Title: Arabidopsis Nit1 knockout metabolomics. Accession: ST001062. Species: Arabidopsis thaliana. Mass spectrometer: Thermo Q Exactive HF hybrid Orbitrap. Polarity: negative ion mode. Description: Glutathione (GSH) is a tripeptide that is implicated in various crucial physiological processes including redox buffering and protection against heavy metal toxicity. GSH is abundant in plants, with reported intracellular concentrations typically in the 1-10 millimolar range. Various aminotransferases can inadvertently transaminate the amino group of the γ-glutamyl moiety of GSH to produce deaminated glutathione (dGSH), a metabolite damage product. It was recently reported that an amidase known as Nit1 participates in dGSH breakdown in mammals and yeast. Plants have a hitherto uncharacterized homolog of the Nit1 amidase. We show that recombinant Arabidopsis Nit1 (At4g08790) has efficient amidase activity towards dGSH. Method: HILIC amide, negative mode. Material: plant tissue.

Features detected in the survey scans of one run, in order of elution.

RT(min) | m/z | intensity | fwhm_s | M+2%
6.61 | 136.891 | 1.3e6 | 7 | -
6.61 | 153.868 | 1.2e6 | 8 | -
6.61 | 164.839 | 8.8e5 | 2 | -
6.61 | 158.846 | 8.3e5 | 6 | -
6.61 | 214.996 | 7.5e5 | 5 | -
6.61 | 226.012 | 7.4e5 | 4 | -
6.61 | 562.134 | 7.2e5 | 2 | 29
6.61 | 133.013 | 7.1e5 | 3 | -
6.61 | 183.015 | 6.9e5 | 2 | -
6.61 | 101.023 | 6.5e5 | 12 | -
6.61 | 185.031 | 6.3e5 | 2 | -
6.61 | 179.107 | 6.2e5 | 2 | -
6.61 | 217.029 | 6.2e5 | 2 | -
6.61 | 526.157 | 6.0e5 | 2 | -
6.61 | 247.072 | 6.0e5 | 2 | -
6.61 | 135.894 | 5.5e5 | 4 | -
6.61 | 245.007 | 5.1e5 | 5 | -
6.61 | 149.023 | 4.8e5 | 2 | -
6.61 | 84.768 | 4.7e5 | 2 | -
6.61 | 170.832 | 4.4e5 | 2 | -
6.61 | 286.912 | 3.9e5 | 3 | -
6.61 | 132.945 | 3.7e5 | 3 | -
6.61 | 288.908 | 3.7e5 | 2 | -
6.61 | 154.849 | 3.4e5 | 2 | -
6.61 | 156.846 | 3.4e5 | 2 | -
6.61 | 130.888 | 3.2e5 | 2 | -
6.61 | 215.019 | 3.0e5 | 2 | -
6.61 | 159.844 | 2.9e5 | 2 | -
6.61 | 144.922 | 2.8e5 | 7 | -
6.61 | 164.047 | 2.7e5 | 2 | -
6.61 | 208.037 | 2.7e5 | 2 | -
6.61 | 367.094 | 2.6e5 | 3 | -
6.61 | 168.835 | 2.5e5 | 2 | -
6.61 | 84.777 | 2.4e5 | 2 | -
6.61 | 132.899 | 2.4e5 | 6 | -
6.61 | 268.902 | 2.3e5 | 2 | -
6.61 | 97.028 | 2.3e5 | 1 | -
6.61 | 84.769 | 2.2e5 | 4 | -
6.61 | 228.931 | 2.1e5 | 4 | -
6.61 | 171.029 | 2.1e5 | 2 | -
6.61 | 121.028 | 2.0e5 | 2 | -
6.61 | 168.832 | 2.0e5 | 3 | -
6.61 | 369.083 | 2.0e5 | 2 | -
6.61 | 208.934 | 2.2e6 | 3 | -
6.61 | 337.105 | 1.6e6 | 2 | 23
6.61 | 210.931 | 1.2e6 | 3 | -
6.61 | 108.901 | 1.2e6 | 2 | -
6.61 | 100.932 | 1.1e6 | 7 | -
6.61 | 145.013 | 8.5e5 | 4 | -
6.61 | 147.029 | 7.9e5 | 4 | -
6.61 | 389.125 | 5.6e5 | 4 | -
6.61 | 83.013 | 5.6e5 | 4 | -
6.61 | 87.007 | 5.2e5 | 5 | -
6.61 | 215.033 | 5.0e5 | 4 | -
6.61 | 194.905 | 3.9e5 | 3 | -
6.61 | 165.040 | 3.4e5 | 5 | -
6.61 | 174.946 | 3.4e5 | 2 | -
6.61 | 163.024 | 3.1e5 | 7 | -
6.61 | 209.934 | 3.1e5 | 2 | -
6.61 | 188.041 | 3.0e5 | 3 | -
6.61 | 236.929 | 2.9e5 | 2 | -
6.61 | 127.039 | 2.8e5 | 5 | -
6.61 | 212.927 | 2.8e5 | 3 | -
6.61 | 247.004 | 2.8e5 | 4 | -
6.61 | 427.161 | 2.7e5 | 3 | -
6.61 | 115.920 | 2.7e5 | 11 | -
6.61 | 373.081 | 2.6e5 | 2 | -
6.61 | 228.010 | 2.5e5 | 2 | -
6.61 | 155.910 | 2.4e5 | 2 | -
6.61 | 181.017 | 2.3e5 | 3 | -
6.61 | 216.051 | 2.2e5 | 4 | -
6.61 | 146.866 | 2.1e5 | 2 | -
6.61 | 146.045 | 2.0e5 | 4 | -
6.61 | 145.061 | 2.0e5 | 4 | -
6.62 | 80.974 | 3.4e5 | 3 | -
6.62 | 82.971 | 2.4e5 | 3 | -
6.64 | 189.034 | 1.6e6 | 3 | -
6.64 | 72.992 | 1.5e6 | 5 | -
6.64 | 89.023 | 9.9e5 | 2 | -
6.64 | 117.018 | 7.1e5 | 2 | -
6.64 | 70.945 | 6.8e5 | 4 | -
6.64 | 72.942 | 5.7e5 | 3 | -
6.64 | 151.060 | 3.9e5 | 4 | -
6.64 | 731.197 | 2.9e5 | 3 | -
6.64 | 197.066 | 2.5e5 | 3 | -
6.64 | 216.993 | 2.4e5 | 6 | -
6.64 | 233.096 | 2.0e5 | 2 | -
6.64 | 111.008 | 2.8e6 | 2 | -
6.64 | 94.924 | 2.7e6 | 4 | -
6.64 | 343.067 | 1.0e6 | 2 | -
6.64 | 182.031 | 9.0e5 | 4 | -
6.64 | 155.865 | 8.3e5 | 7 | -
6.64 | 110.898 | 8.0e5 | 4 | -
6.64 | 535.146 | 6.0e5 | 3 | -
6.64 | 96.921 | 5.3e5 | 4 | -
6.64 | 176.074 | 5.1e5 | 2 | -
6.64 | 149.023 | 4.0e5 | 1 | -
6.64 | 513.089 | 3.7e5 | 3 | -
6.64 | 116.927 | 3.7e5 | 8 | -
6.64 | 161.008 | 3.3e5 | 5 | -
6.64 | 109.028 | 2.8e5 | 2 | -
6.64 | 183.029 | 2.2e5 | 2 | -
6.64 | 231.064 | 2.2e5 | 2 | -
6.65 | 257.819 | 3.0e6 | 5 | -
6.65 | 259.816 | 1.0e6 | 5 | -
6.65 | 221.030 | 6.4e5 | 3 | -
6.65 | 149.045 | 3.1e5 | 3 | -
6.65 | 258.819 | 2.3e5 | 5 | -
6.65 | 253.827 | 2.2e5 | 5 | -
6.66 | 205.839 | 8.3e5 | 3 | -
6.66 | 119.946 | 4.8e5 | 3 | -
6.66 | 209.833 | 2.3e5 | 3 | -
6.66 | 256.822 | 2.1e5 | 4 | -
6.67 | 208.065 | 5.2e5 | 3 | -
6.67 | 531.100 | 4.4e5 | 3 | -
6.67 | 181.837 | 4.0e5 | 2 | -
6.67 | 174.839 | 3.8e5 | 3 | -
6.67 | 179.840 | 3.8e5 | 2 | -
6.67 | 100.003 | 3.0e6 | 5 | -
6.67 | 72.992 | 1.7e6 | 3 | -
6.67 | 201.802 | 1.2e6 | 5 | -
6.67 | 321.038 | 1.1e6 | 3 | 35
6.67 | 419.110 | 6.7e5 | 3 | -
6.67 | 625.142 | 6.5e5 | 2 | -
6.67 | 193.815 | 5.5e5 | 5 | -
6.67 | 231.931 | 5.2e5 | 4 | -
6.67 | 108.021 | 4.9e5 | 2 | -
6.67 | 71.265 | 4.7e5 | 3 | -
6.67 | 343.020 | 4.2e5 | 2 | -
6.67 | 317.124 | 4.1e5 | 3 | -
6.67 | 459.079 | 4.1e5 | 3 | -
6.67 | 593.113 | 3.7e5 | 2 | -
6.67 | 494.134 | 2.7e5 | 2 | -
6.67 | 71.266 | 2.5e5 | 3 | -
6.68 | 91.002 | 1.9e6 | 12 | -
6.68 | 133.050 | 9.1e5 | 4 | -
6.68 | 370.039 | 7.0e5 | 3 | -
6.68 | 445.904 | 5.1e5 | 3 | -
6.68 | 447.901 | 4.4e5 | 2 | 35
6.68 | 384.987 | 3.8e5 | 2 | -
6.68 | 152.010 | 3.1e5 | 3 | -
6.68 | 63.459 | 2.0e5 | 2 | -
6.69 | 72.992 | 1.4e6 | 5 | -
6.69 | 187.860 | 7.4e5 | 3 | -
6.69 | 189.857 | 4.2e5 | 3 | -
6.69 | 609.088 | 3.1e5 | 2 | -
6.70 | 236.005 | 7.4e5 | 5 | -
6.70 | 146.965 | 6.2e5 | 4 | -
6.70 | 358.995 | 4.1e5 | 3 | -
6.70 | 255.019 | 3.3e5 | 4 | -
6.70 | 128.958 | 2.6e5 | 2 | -
6.71 | 133.050 | 9.8e5 | 2 | -
6.71 | 162.939 | 8.2e5 | 2 | -
6.71 | 386.014 | 7.7e5 | 2 | -
6.71 | 135.920 | 6.2e5 | 2 | -
6.71 | 108.901 | 4.5e5 | 2 | -
6.71 | 110.898 | 3.3e5 | 2 | -
6.71 | 137.917 | 2.0e5 | 2 | -
6.71 | 141.066 | 3.4e6 | 2 | -
6.71 | 118.930 | 4.5e5 | 2 | -
6.71 | 369.023 | 4.1e5 | 2 | -
6.72 | 219.014 | 8.4e5 | 3 | -
6.72 | 145.949 | 5.7e5 | 2 | -
6.73 | 233.078 | 6.5e5 | 3 | -
6.74 | 143.045 | 3.8e5 | 3 | -
6.74 | 101.023 | 3.4e5 | 13 | -
6.75 | 61.987 | 1.9e6 | 3 | -
6.75 | 203.082 | 6.3e5 | 2 | -
6.75 | 287.044 | 3.2e5 | 2 | 8
6.76 | 248.033 | 1.5e6 | 3 | 7
6.77 | 739.211 | 4.7e5 | 2 | 8
6.77 | 378.204 | 4.4e5 | 2 | -
6.83 | 339.109 | 2.6e5 | 4 | -
6.83 | 128.954 | 1.0e6 | 8 | -
6.85 | 632.729 | 1.6e6 | 6 | 51
6.85 | 800.653 | 3.9e5 | 6 | -
6.86 | 716.691 | 8.1e5 | 6 | -
6.86 | 74.220 | 2.5e5 | 6 | -
6.86 | 118.930 | 2.0e5 | 3 | -
6.88 | 466.803 | 2.0e6 | 6 | 14
6.88 | 718.689 | 4.3e5 | 6 | 29
6.88 | 384.840 | 3.8e5 | 6 | -
6.88 | 300.878 | 3.5e5 | 6 | -
6.88 | 552.764 | 3.0e5 | 4 | -
6.88 | 802.651 | 2.9e5 | 8 | -
6.88 | 129.362 | 2.1e5 | 3 | -
6.88 | 128.557 | 2.0e5 | 3 | -
6.90 | 478.089 | 5.9e5 | 3 | 12
6.90 | 130.086 | 3.5e5 | 4 | -
6.90 | 562.050 | 2.2e5 | 2 | -
6.91 | 160.061 | 2.6e5 | 4 | -
6.94 | 61.987 | 1.8e6 | 2 | -
6.94 | 505.136 | 3.1e5 | 3 | 5
6.94 | 204.030 | 4.1e5 | 2 | -
6.96 | 91.002 | 1.8e6 | 42 | -
6.96 | 101.023 | 3.1e5 | 4 | -
6.97 | 220.047 | 1.3e6 | 2 | 9
6.97 | 99.008 | 3.5e5 | 3 | -
7.00 | 112.987 | 2.4e5 | 3 | 9
7.01 | 181.071 | 2.4e5 | 3 | -
7.02 | 89.023 | 4.5e5 | 3 | -
7.03 | 119.034 | 6.6e5 | 2 | -
7.03 | 129.018 | 6.1e5 | 9 | -
7.03 | 112.987 | 3.9e5 | 2 | -
7.03 | 277.120 | 3.5e5 | 3 | -
7.03 | 111.008 | 2.3e5 | 7 | -
7.04 | 219.014 | 1.2e6 | 14 | 2
7.04 | 99.008 | 5.8e5 | 6 | -
7.04 | 71.013 | 2.7e5 | 9 | -
7.04 | 313.873 | 2.3e5 | 12 | 21
7.04 | 389.113 | 2.2e5 | 2 | -
7.04 | 266.088 | 1.5e6 | 7 | 2
7.04 | 101.023 | 5.7e5 | 5 | -
7.04 | 129.975 | 2.2e5 | 2 | -
7.05 | 119.034 | 1.1e6 | 6 | -
7.05 | 220.082 | 8.2e5 | 6 | -
7.06 | 130.086 | 9.3e5 | 2 | -
7.06 | 351.178 | 3.4e5 | 3 | -
7.06 | 100.932 | 2.4e5 | 6 | -
7.08 | 166.036 | 3.3e5 | 2 | -
7.09 | 101.023 | 4.4e5 | 3 | -
7.10 | 99.008 | 7.6e5 | 3 | -
7.11 | 142.998 | 3.2e6 | 11 | -
7.11 | 145.949 | 1.0e6 | 12 | 9
7.11 | 89.023 | 6.5e5 | 8 | -
7.11 | 130.957 | 2.6e5 | 7 | -
7.11 | 145.013 | 2.5e5 | 15 | -
7.12 | 99.008 | 9.1e5 | 3 | -
7.12 | 129.018 | 8.8e5 | 10 | -
7.12 | 330.120 | 5.9e5 | 4 | -
7.12 | 111.008 | 3.9e5 | 10 | -
7.13 | 189.040 | 5.4e5 | 4 | -
7.14 | 162.939 | 1.7e6 | 12 | -
7.14 | 129.975 | 6.4e5 | 3 | -
7.14 | 341.109 | 2.9e5 | 3 | -
7.14 | 358.100 | 2.3e5 | 3 | -
7.14 | 280.909 | 2.1e5 | 21 | -
7.15 | 128.034 | 3.1e6 | 8 | -
7.15 | 138.019 | 1.6e6 | 2 | -
7.15 | 222.997 | 4.9e5 | 3 | -
7.15 | 238.971 | 4.5e5 | 3 | 6
7.15 | 324.073 | 3.5e5 | 4 | -
7.15 | 94.029 | 3.4e5 | 3 | -
7.15 | 221.981 | 2.7e5 | 3 | 10
7.15 | 206.007 | 2.4e5 | 3 | -
7.15 | 208.061 | 2.4e5 | 4 | -
7.15 | 312.037 | 2.0e5 | 3 | -
7.17 | 112.986 | 1.2e6 | 2 | -
7.17 | 112.987 | 3.5e5 | 4 | -
7.17 | 340.127 | 2.5e5 | 3 | -
7.18 | 269.088 | 4.2e5 | 3 | -
7.19 | 321.065 | 7.4e5 | 3 | 5
7.20 | 283.079 | 1.1e6 | 27 | -
7.20 | 75.007 | 3.3e5 | 3 | -
7.20 | 329.088 | 2.7e5 | 3 | -
7.20 | 89.023 | 6.6e5 | 3 | -
7.22 | 464.073 | 6.7e5 | 2 | 11
7.22 | 71.013 | 3.6e5 | 5 | -
7.24 | 89.023 | 1.2e6 | 2 | -
7.25 | 75.007 | 4.2e5 | 4 | -
7.28 | 78.985 | 5.3e5 | 2 | -
7.28 | 253.002 | 2.7e5 | 3 | -
7.28 | 271.013 | 2.1e5 | 3 | -
7.29 | 155.009 | 1.2e6 | 3 | -
7.29 | 209.009 | 1.1e6 | 3 | -
7.29 | 259.049 | 1.0e6 | 3 | -
7.29 | 148.043 | 8.5e5 | 2 | -
7.29 | 111.019 | 6.7e5 | 3 | -
7.29 | 145.949 | 4.2e5 | 11 | -
7.29 | 75.007 | 3.5e5 | 12 | -
7.29 | 160.061 | 1.5e6 | 3 | -
7.29 | 328.107 | 6.9e5 | 3 | 5
7.29 | 71.013 | 6.5e5 | 5 | -
7.29 | 239.020 | 2.3e5 | 2 | -
7.30 | 340.125 | 2.3e5 | 3 | -
7.32 | 131.034 | 2.2e5 | 6 | -
7.33 | 128.958 | 1.3e6 | 2 | -
7.33 | 129.975 | 9.7e5 | 11 | -
7.33 | 143.034 | 4.3e5 | 4 | -
7.33 | 87.008 | 3.0e5 | 8 | -
7.33 | 89.023 | 2.8e6 | 5 | -
7.33 | 100.932 | 7.9e5 | 15 | -
7.34 | 385.114 | 6.1e5 | 2 | -
7.34 | 299.085 | 5.4e5 | 2 | -
7.34 | 255.072 | 3.5e5 | 14 | -
7.34 | 236.089 | 2.8e5 | 2 | -
7.34 | 147.065 | 2.3e5 | 26 | -
7.35 | 112.985 | 2.5e6 | 2 | -
7.37 | 71.013 | 1.1e6 | 3 | -
7.37 | 102.956 | 2.3e5 | 8 | -
7.37 | 133.050 | 2.5e6 | 26 | -
7.37 | 101.023 | 9.0e5 | 9 | -
7.37 | 100.932 | 7.9e5 | 5 | -
7.37 | 119.946 | 3.2e5 | 9 | -
7.37 | 157.061 | 2.6e5 | 3 | -
7.38 | 315.073 | 7.4e5 | 3 | -
7.38 | 99.008 | 6.6e5 | 3 | -
7.38 | 85.028 | 3.5e5 | 7 | -
7.40 | 233.030 | 4.1e5 | 4 | -
7.41 | 113.023 | 1.5e6 | 11 | -
7.41 | 85.028 | 4.0e5 | 6 | -
7.41 | 131.034 | 3.9e5 | 6 | -
7.41 | 158.045 | 3.6e5 | 26 | -
7.41 | 223.025 | 3.5e5 | 4 | -
7.41 | 116.927 | 2.2e5 | 23 | -
7.42 | 119.034 | 9.2e5 | 10 | -
7.42 | 256.059 | 2.3e5 | 26 | -
7.43 | 143.034 | 7.8e5 | 9 | -
7.43 | 87.008 | 4.1e5 | 7 | -
7.44 | 225.061 | 1.3e6 | 11 | -
7.44 | 161.045 | 1.2e6 | 11 | -
7.44 | 101.023 | 9.1e5 | 5 | -
7.44 | 208.986 | 5.9e5 | 23 | -
7.44 | 111.008 | 3.6e5 | 13 | -
7.44 | 207.029 | 3.3e5 | 11 | -
7.44 | 258.995 | 2.7e5 | 2 | -
7.44 | 102.956 | 2.6e5 | 6 | -
7.44 | 61.996 | 2.5e5 | 3 | -
7.44 | 264.935 | 2.0e5 | 14 | -
7.45 | 128.958 | 1.1e6 | 6 | -
7.46 | 71.013 | 1.4e6 | 4 | -
7.46 | 129.975 | 1.3e6 | 8 | -
7.47 | 313.114 | 7.3e5 | 12 | -
7.47 | 193.053 | 4.9e5 | 8 | 30
7.47 | 248.961 | 2.8e5 | 9 | -
7.49 | 358.100 | 3.3e5 | 3 | -
7.49 | 330.105 | 2.9e5 | 3 | -
7.49 | 299.077 | 4.5e5 | 4 | -
7.52 | 129.975 | 3.8e5 | 3 | -
7.53 | 100.932 | 8.5e5 | 2 | -
7.53 | 175.060 | 6.6e5 | 4 | -
7.53 | 518.045 | 5.5e5 | 3 | 14
7.53 | 223.024 | 3.4e5 | 4 | -
7.53 | 534.019 | 3.0e5 | 3 | -
7.53 | 535.036 | 2.9e5 | 3 | -
7.53 | 231.932 | 2.6e5 | 4 | -
7.53 | 144.922 | 2.3e5 | 23 | -
7.53 | 236.005 | 2.8e6 | 9 | 2
7.53 | 272.063 | 2.2e6 | 2 | -
7.53 | 363.116 | 5.6e5 | 2 | -
7.53 | 245.043 | 4.3e5 | 2 | 20
7.53 | 359.099 | 3.0e5 | 2 | -
7.56 | 87.007 | 1.6e6 | 1 | -
7.56 | 100.932 | 5.3e5 | 4 | -
7.57 | 351.057 | 2.5e6 | 2 | -
7.57 | 85.028 | 1.5e6 | 4 | -
7.57 | 71.013 | 1.3e6 | 2 | -
7.57 | 105.018 | 8.7e5 | 1 | -
7.57 | 357.083 | 8.5e5 | 2 | -
7.57 | 174.012 | 8.4e5 | 2 | -
7.57 | 172.025 | 8.0e5 | 2 | -
7.57 | 414.068 | 7.2e5 | 1 | -
7.57 | 499.167 | 5.6e5 | 2 | -
7.57 | 216.051 | 4.5e5 | 2 | -
7.57 | 174.389 | 3.6e5 | 3 | -
7.57 | 175.662 | 3.2e5 | 2 | -
7.57 | 339.093 | 3.0e5 | 2 | -
7.57 | 355.089 | 3.0e5 | 3 | -
7.57 | 321.047 | 2.9e5 | 1 | -
7.57 | 309.047 | 2.7e5 | 1 | -
7.57 | 367.052 | 2.4e5 | 2 | -
7.57 | 253.002 | 2.2e5 | 2 | -
7.57 | 303.109 | 2.1e5 | 2 | -
7.57 | 320.063 | 4.4e5 | 5 | -
7.57 | 175.010 | 3.9e5 | 4 | -
7.57 | 295.067 | 3.9e5 | 2 | -
7.57 | 302.052 | 3.0e5 | 5 | -
7.58 | 175.069 | 1.1e6 | 6 | -
7.58 | 439.040 | 4.7e5 | 6 | -
7.58 | 313.131 | 3.3e5 | 4 | -
7.59 | 504.029 | 2.2e6 | 5 | 12
7.59 | 161.045 | 1.9e6 | 6 | -
7.59 | 209.066 | 1.9e6 | 2 | -
7.59 | 219.014 | 1.4e6 | 2 | -
7.59 | 174.016 | 1.3e6 | 3 | -
7.59 | 343.125 | 1.2e6 | 2 | -
7.59 | 133.066 | 1.1e6 | 2 | -
7.59 | 143.034 | 1.1e6 | 3 | -
7.59 | 181.071 | 1.1e6 | 2 | -
7.59 | 243.012 | 8.5e5 | 6 | -
7.59 | 309.113 | 7.6e5 | 3 | -
7.59 | 131.034 | 7.2e5 | 3 | -
7.59 | 248.961 | 6.5e5 | 3 | -
7.59 | 203.019 | 5.7e5 | 2 | -
7.59 | 326.110 | 4.9e5 | 2 | -
7.59 | 316.948 | 3.9e5 | 3 | -
7.59 | 572.017 | 3.6e5 | 5 | -
7.59 | 196.022 | 3.4e5 | 3 | -
7.59 | 237.025 | 3.2e5 | 3 | -
7.59 | 109.010 | 2.8e5 | 6 | -
7.59 | 83.013 | 2.8e5 | 2 | -
7.59 | 340.948 | 2.3e5 | 5 | -
7.59 | 332.982 | 2.3e5 | 4 | -
7.59 | 490.014 | 2.2e5 | 6 | -
7.59 | 102.018 | 2.1e5 | 4 | -
7.59 | 190.035 | 2.1e5 | 2 | -
7.60 | 297.119 | 7.2e5 | 3 | -
7.61 | 308.099 | 1.5e6 | 3 | -
7.61 | 146.045 | 7.1e5 | 5 | -
7.61 | 180.972 | 4.0e5 | 4 | -
